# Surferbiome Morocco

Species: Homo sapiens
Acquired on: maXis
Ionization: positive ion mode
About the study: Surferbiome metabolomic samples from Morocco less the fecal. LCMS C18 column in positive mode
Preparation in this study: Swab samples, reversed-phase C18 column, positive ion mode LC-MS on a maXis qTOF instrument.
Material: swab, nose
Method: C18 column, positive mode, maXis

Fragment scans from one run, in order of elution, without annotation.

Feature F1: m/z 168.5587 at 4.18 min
- minor [up to 5%]: 126.142
- intermediate [5 to 25%]: 141.058 122.114 149.064 151.076 107.086 166.068 112.989 91.054 151.110 148.987 150.134 151.093 155.030 128.989 109.098 160.992 127.075 105.070 107.903 148.868 111.012
- dominant [over 25%]: 105.032 157.052 166.052 95.080 82.070

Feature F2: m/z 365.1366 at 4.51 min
- intermediate [5 to 25%]: 167.072 125.092 363.213 223.130 329.190 347.217 109.060 95.082 350.049 267.142 181.077 345.137 328.255 101.062 137.096 233.156 197.082 328.208 159.116 228.128 107.084 182.119 190.113 295.118 347.321 335.141 349.200 97.063 120.086 191.067 249.141 134.101 211.057 289.216 361.206
- dominant [over 25%]: 365.136

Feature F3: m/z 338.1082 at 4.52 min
- intermediate [5 to 25%]: 99.080 336.186 152.087 151.080 167.039 230.126 243.078 322.205 139.122 149.062 233.182 132.985 201.079 303.200 203.142 255.039 227.162 305.174 105.070 211.098 295.064 210.152 85.065 145.103 153.101 301.224 123.073 144.116 224.164 245.109 292.192 321.199 93.069 191.103 232.188
- dominant [over 25%]: 338.109

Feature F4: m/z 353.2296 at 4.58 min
- intermediate [5 to 25%]: 333.168 155.109 336.248 178.118 183.091 199.065 209.150 134.101 137.061 228.197 334.231 121.096 197.121 328.265 156.110 181.110 200.141 333.236 95.045 151.105 171.097 194.074 227.123 283.126 149.095 96.045 139.084 309.163 263.163 275.158 315.189 141.056 147.083
- dominant [over 25%]: 353.229 351.216 167.103

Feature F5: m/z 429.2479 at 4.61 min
- dominant [over 25%]: 427.232 395.280 396.283 427.258 377.263 121.100 429.250 149.058 411.230 219.130 164.074 123.115 413.247 393.236 233.079 97.102 217.146 285.176 375.255 169.119 153.088 183.134 412.234 190.874 271.165 396.248 394.266 151.112 206.119 247.095 111.079 143.087 152.117 274.180 239.120 359.262

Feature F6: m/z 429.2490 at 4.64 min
- dominant [over 25%]: 429.249 127.110 183.098 133.102 125.095 271.158 205.126 375.213 393.257 412.254 203.147 209.117 377.258 395.239 395.278 173.101 395.311 221.124 261.065 427.227 113.021 167.105 110.092 155.103 226.157 227.125 105.029 189.116 205.035 275.135 281.181 393.221 289.112 179.074 411.242 297.147

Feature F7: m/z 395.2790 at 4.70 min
- dominant [over 25%]: 149.059 377.265 379.273 393.225 395.275 198.113 295.229 296.229 393.266 149.094 189.133 123.118 213.114 125.096 359.261 224.167 209.154 235.166 358.663 89.060 153.096 378.275 360.252 155.108 167.108 127.074 134.980 247.180 299.139 151.073 191.148 97.065 111.081 165.071 197.115 183.100

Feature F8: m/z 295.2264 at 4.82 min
- dominant [over 25%]: 277.218 250.174 223.177 278.226 238.119 260.200 157.085 151.107 163.110 251.181 217.163 81.068 95.085 228.098 93.076 171.136 203.145 209.125 261.177 122.950 212.171 254.123 187.147 141.087 164.107 257.244 289.057 125.089 293.218 279.229 107.085 133.097 150.100 231.092 261.229 278.174

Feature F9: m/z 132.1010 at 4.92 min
- intermediate [5 to 25%]: 96.948 121.000 128.158 123.036
- dominant [over 25%]: 132.101 86.095

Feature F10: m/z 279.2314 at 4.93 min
- intermediate [5 to 25%]: 97.063 95.087 134.101 192.091 161.136 172.055 207.065 258.138 111.037 155.110 272.173 151.108 105.070 121.102 217.160 123.078 180.052 93.068 155.087 267.116 110.105 191.087 205.105 149.061 159.074 243.213 251.137 167.108
- dominant [over 25%]: 279.232 233.133 123.118 163.114 218.110 181.134 106.075 226.109

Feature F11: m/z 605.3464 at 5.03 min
- dominant [over 25%]: 227.128 387.233 588.345 365.138 141.089 603.345 587.343 155.102 383.208 569.297 161.097 393.225 415.233 323.182 243.128 602.367 445.234 570.298 245.138 446.251 139.077 172.108 189.109 228.127 167.104 585.354 413.222 399.232 573.351 257.131 567.328 377.217 123.079 171.098 571.334 369.223

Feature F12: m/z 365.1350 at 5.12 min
- intermediate [5 to 25%]: 171.115 149.091 206.117 145.132 192.087 159.116 332.116 267.173 279.119 135.125 301.194 123.041 308.231 167.082 286.141 335.279 105.051 183.157 267.150 219.101 363.184 125.097 347.185 211.008 211.100 211.135 233.197 273.131 109.087 299.168 192.035 203.936 308.255 157.111 317.188
- dominant [over 25%]: 365.138

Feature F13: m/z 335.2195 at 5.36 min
- intermediate [5 to 25%]: 150.062 149.056 301.190 280.239 321.383 135.047 96.993 172.071 176.148 234.060 95.089 274.216 305.227 316.268 233.112 309.234 312.933 105.034 319.245 333.202 195.105 225.960 281.133 173.095 325.150 219.136 229.105 247.152 267.058 165.089 169.126 199.130 148.921 217.084 317.263
- dominant [over 25%]: 335.217

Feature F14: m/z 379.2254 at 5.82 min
- intermediate [5 to 25%]: 150.063 107.091 284.087 360.160 209.101 151.065 241.123 295.177 361.206 377.280 97.059 342.202 115.079 377.243 183.122 245.137 285.222 105.069 148.022 373.335 139.075 142.078 181.121 194.032 193.051 195.022 337.118 362.282 176.017 177.022 250.095
- dominant [over 25%]: 175.015 379.226 249.090 193.025 305.152

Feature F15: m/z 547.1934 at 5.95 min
- intermediate [5 to 25%]: 338.108 227.125 233.074 213.112 261.108 511.350 341.272 527.323 357.253 234.080 545.324 529.365 344.219 80.055 356.284 239.151 367.237 284.137 115.032 513.317 133.085 274.179 403.257 245.165 397.222 257.139 125.148 366.209 137.059 219.136 222.142 224.110 81.070 114.100 298.175
- dominant [over 25%]: 337.106

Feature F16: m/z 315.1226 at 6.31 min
- minor [up to 5%]: 245.227 179.145 221.225 279.229 125.132 298.273 161.131 251.239 169.108 115.079 230.096 109.102 163.145 281.251 106.038 169.157 206.088 149.004 83.086 111.116 127.111 167.067 92.057 207.172 108.846 121.101 163.118 175.151 183.133 313.263 151.111 107.089
- intermediate [5 to 25%]: 150.062 105.032 263.236
- dominant [over 25%]: 149.059

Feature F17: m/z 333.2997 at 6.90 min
- minor [up to 5%]: 300.257 244.138 119.090 99.115 100.119 315.134 85.099 141.160 227.237 319.283 183.886 113.133 134.094 204.151 121.103 157.109 160.113 123.122 196.173 218.862 295.029 317.712 127.162 183.213
- intermediate [5 to 25%]: 89.059 133.084 152.098 150.063 149.084 107.069 105.033 89.079 109.068 127.144
- dominant [over 25%]: 149.059 151.095

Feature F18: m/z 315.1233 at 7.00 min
- minor [up to 5%]: 313.270 165.161 95.081 111.116 256.233 147.124 297.078 106.038 140.943 233.859 190.123 227.202 199.023 231.207 273.222 228.247 257.222 272.277 255.209 121.101 190.169 201.160 105.071 121.942 150.088 85.100 99.116
- intermediate [5 to 25%]: 90.054 150.062 105.033 272.220 254.211 227.233 133.105
- dominant [over 25%]: 149.059 132.101

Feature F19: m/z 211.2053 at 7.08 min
- minor [up to 5%]: 150.914 111.113 94.878 143.832
- intermediate [5 to 25%]: 85.100 123.117 109.098 125.131 97.100 165.064 151.144 81.068 193.155 108.967 121.064 168.076 99.113 150.054 150.078 169.124 93.074 133.097 193.197 113.053 149.103 186.107 100.025
- dominant [over 25%]: 149.060 95.085 105.032

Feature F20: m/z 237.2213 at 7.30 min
- intermediate [5 to 25%]: 193.993 95.085 137.131 115.961 180.992 224.069 221.035 197.177
- dominant [over 25%]: 237.222 163.073 81.070 219.214 117.096 101.064 168.984 178.060 105.030 111.092 197.157 115.111 183.138 220.217 221.209 128.108 161.129 107.086 135.116 153.143 125.129 151.142 157.975 163.149

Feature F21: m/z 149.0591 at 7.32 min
- minor [up to 5%]: 105.058
- intermediate [5 to 25%]: 105.033 116.967 80.005
- dominant [over 25%]: 149.059

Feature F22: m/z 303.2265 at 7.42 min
- intermediate [5 to 25%]: 163.146 213.124 249.165 115.961 123.139 149.130 190.016 283.166
- dominant [over 25%]: 303.227 145.109 89.021 290.228 91.056 285.230 134.092 203.116 135.109 177.172 183.103 191.179 173.073 123.078 266.259 146.084 301.297 209.115 242.217 144.995 153.123 181.155 201.144 271.228 301.131

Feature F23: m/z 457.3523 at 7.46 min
- intermediate [5 to 25%]: 455.349 441.340 177.124 109.100 175.148 135.067 439.356 105.070 271.071 297.305 130.096 163.144 455.405 403.337 208.176 437.334 301.178 437.296 207.169 279.296 313.272 310.136 442.340 225.156 103.098 207.119 218.157 229.144 319.259 359.289 439.390 127.111 303.278 109.066 219.171
- dominant [over 25%]: 457.352

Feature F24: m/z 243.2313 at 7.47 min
- minor [up to 5%]: 227.741
- intermediate [5 to 25%]: 101.058 226.220 200.127 117.092 201.141 85.041 125.095 227.195 130.010
- dominant [over 25%]: 243.231 186.981 141.162 182.966 115.061 113.093 89.058 150.095 205.173 217.113 227.123 103.070 85.098 235.760 199.192

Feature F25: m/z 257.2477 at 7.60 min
- intermediate [5 to 25%]: 128.135 151.095 109.100 239.182 238.233 215.216 163.076 95.084 121.097 137.099 176.102 228.116 129.120 168.148 122.101 141.846 159.124 164.158 239.148 219.799 221.221 237.225 117.092 213.095 213.191 255.195 178.166 85.049 207.031
- dominant [over 25%]: 257.250 97.099 85.102 239.126 153.087 104.082 123.111

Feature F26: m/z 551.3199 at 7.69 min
- intermediate [5 to 25%]: 549.379 313.270 314.273 549.300 537.429 266.996 477.247 261.113 507.367 513.371 163.076 182.096 491.369 249.084 295.197 509.321 449.254 238.055 275.143 456.266 407.496 548.341 83.049 123.080 365.415 183.103 507.320 95.084 440.870 236.099 537.498 489.817 383.276 412.297 133.081
- dominant [over 25%]: 551.319

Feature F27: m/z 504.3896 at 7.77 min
- intermediate [5 to 25%]: 469.409 415.327 471.370 232.122 461.341 301.249 502.381 136.933 290.729 158.092 239.233 279.236 133.110 175.094 501.323 302.255 467.368 163.115 137.131 468.333 213.162 425.442 114.133
- dominant [over 25%]: 469.357 213.111 149.060 231.123 313.276 470.358 314.273 323.257 157.084 489.355 501.359 214.119 95.083

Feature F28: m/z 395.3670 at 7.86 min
- intermediate [5 to 25%]: 119.086 255.208 195.117 393.302 145.102 81.068 378.320 377.325 297.267 165.166 227.208 243.087 379.326 89.060 379.281 108.087 93.067 133.105 171.118 249.998 374.981 393.340 272.244 87.053 158.102 329.253 335.173 337.123 375.331 275.284 97.100 107.097 143.082
- dominant [over 25%]: 395.368 149.059 159.116

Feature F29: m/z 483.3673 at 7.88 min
- intermediate [5 to 25%]: 171.101 466.387 465.379 227.128 239.234 125.093 97.097 467.379 337.108 481.553 138.127 96.104 189.114 111.113 83.086 137.089 143.099 248.034 295.221 304.151 313.260 97.063 189.055 284.177 99.041 293.158 263.945 173.099 319.060 467.305 451.430 81.068 133.093 109.064
- dominant [over 25%]: 483.370 481.349

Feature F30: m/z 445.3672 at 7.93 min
- intermediate [5 to 25%]: 187.144 132.103 355.211 151.144 107.082 149.131 389.169 136.125 149.056 123.120 311.236 111.078 139.143 217.157 233.082 236.166 425.333 154.091 161.123 331.055 341.304 410.351 413.310 229.159 283.269 289.209 299.223 328.402 428.358
- dominant [over 25%]: 445.366 443.338 153.092 95.047 111.115 427.347 409.341
